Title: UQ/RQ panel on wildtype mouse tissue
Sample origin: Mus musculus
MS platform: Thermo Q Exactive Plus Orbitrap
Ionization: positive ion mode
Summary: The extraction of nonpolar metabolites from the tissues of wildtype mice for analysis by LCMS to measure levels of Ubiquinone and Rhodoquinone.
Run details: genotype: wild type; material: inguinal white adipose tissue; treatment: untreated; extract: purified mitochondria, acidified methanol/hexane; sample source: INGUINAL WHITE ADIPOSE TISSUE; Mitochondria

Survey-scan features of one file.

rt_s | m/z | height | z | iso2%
282 | 663.688 | 1.2e6 | 1 | -
282 | 663.220 | 1.1e6 | 1 | -
282 | 792.602 | 9.2e5 | 1 | 18
282 | 663.152 | 4.2e5 | 1 | -
282 | 722.515 | 3.3e5 | 1 | -
282 | 680.724 | 2.3e5 | 1 | -
282 | 797.379 | 2.3e5 | - | -
282 | 680.235 | 2.3e5 | 1 | -
282 | 663.822 | 2.3e5 | 3 | -
282 | 691.910 | 2.2e5 | 1 | -
282 | 729.420 | 1.6e5 | 1 | -
282 | 796.375 | 1.5e5 | - | -
282 | 663.023 | 1.4e5 | - | -
282 | 753.955 | 1.2e5 | - | -
282 | 773.432 | 1.2e5 | - | -
282 | 663.956 | 1.1e5 | - | -
282 | 664.823 | 1.1e5 | - | -
282 | 681.288 | 9.4e4 | - | -
282 | 633.413 | 9.3e4 | - | -
282 | 832.534 | 7.8e4 | - | -
282 | 835.576 | 7.4e4 | - | -
282 | 841.665 | 6.4e4 | - | -
282 | 736.541 | 7.5e6 | 1 | 14
282 | 726.461 | 1.9e6 | 1 | 12
282 | 750.521 | 1.5e6 | 1 | 20
282 | 762.555 | 6.8e5 | 1 | -
282 | 732.940 | 6.1e5 | 2 | -
282 | 663.755 | 3.8e5 | 1 | -
282 | 704.402 | 2.5e5 | - | -
282 | 663.088 | 2.1e5 | - | -
282 | 752.948 | 1.6e5 | - | -
282 | 766.377 | 1.2e5 | - | -
282 | 647.433 | 1.1e5 | - | -
282 | 662.957 | 9.1e4 | - | -
282 | 712.929 | 8.8e4 | 2 | -
282 | 708.766 | 8.5e4 | - | -
282 | 785.498 | 6.9e4 | - | -
282 | 767.572 | 6.8e4 | - | -
282 | 666.342 | 6.7e4 | - | -
283 | 976.767 | 2.1e5 | - | -
283 | 721.504 | 1.0e5 | - | -
283 | 788.629 | 8.8e4 | - | -
283 | 776.558 | 7.7e4 | - | -
283 | 814.641 | 1.6e5 | 1 | -
283 | 734.647 | 1.5e5 | 1 | -
284 | 836.571 | 4.7e5 | - | -
284 | 723.519 | 1.4e5 | - | -
284 | 774.558 | 1.2e5 | - | -
285 | 731.490 | 6.6e5 | - | -
285 | 632.581 | 4.5e5 | 1 | 13
285 | 647.458 | 1.5e5 | 1 | -
285 | 906.709 | 1.2e5 | 1 | -
285 | 706.498 | 1.1e5 | - | -
285 | 775.556 | 1.1e5 | - | -
285 | 920.726 | 1.0e5 | - | -
285 | 634.454 | 8.5e4 | 1 | -
285 | 862.612 | 6.9e4 | - | -
285 | 833.596 | 2.1e5 | 1 | 25
285 | 613.472 | 1.2e5 | - | -
285 | 600.557 | 1.2e5 | 1 | -
285 | 614.480 | 8.6e4 | - | -
285 | 782.657 | 8.3e4 | 1 | -
285 | 733.499 | 8.3e4 | - | -
285 | 605.518 | 6.6e4 | - | -
286 | 690.625 | 3.2e5 | 1 | -
286 | 658.606 | 1.4e5 | 1 | -
286 | 761.583 | 1.2e5 | - | -
286 | 861.625 | 8.4e4 | - | -
286 | 716.651 | 7.7e4 | - | -
286 | 625.476 | 1.8e5 | 1 | -
286 | 784.669 | 1.1e5 | 1 | -
286 | 756.636 | 1.1e5 | 1 | -
286 | 934.736 | 9.9e4 | - | -
286 | 730.585 | 8.7e4 | - | -
286 | 939.701 | 6.8e4 | - | -
286 | 729.577 | 6.8e4 | - | -
286 | 913.702 | 6.7e4 | - | -
286 | 854.692 | 6.5e4 | - | -
286 | 918.729 | 6.2e4 | - | -
287 | 704.583 | 3.5e5 | 1 | -
287 | 748.672 | 2.1e5 | 1 | 20
287 | 828.670 | 1.3e5 | 1 | -
287 | 678.572 | 1.1e5 | 1 | -
287 | 881.685 | 9.9e4 | - | -
287 | 802.657 | 8.6e4 | - | -
287 | 840.697 | 7.8e4 | - | -
287 | 841.692 | 7.4e4 | - | -
287 | 843.697 | 6.1e4 | - | -
288 | 725.500 | 9.0e4 | - | -
288 | 856.696 | 8.2e4 | - | -
288 | 876.727 | 6.8e4 | - | -
288 | 677.469 | 2.4e5 | 1 | -
288 | 628.603 | 1.5e5 | 1 | -
288 | 694.495 | 1.4e5 | - | -
288 | 922.744 | 7.1e4 | 1 | 60
289 | 806.719 | 8.6e4 | - | -
289 | 897.738 | 7.5e4 | - | -
289 | 652.545 | 6.8e4 | - | -
289 | 848.726 | 6.2e4 | - | -
289 | 646.605 | 5.1e5 | 1 | 12
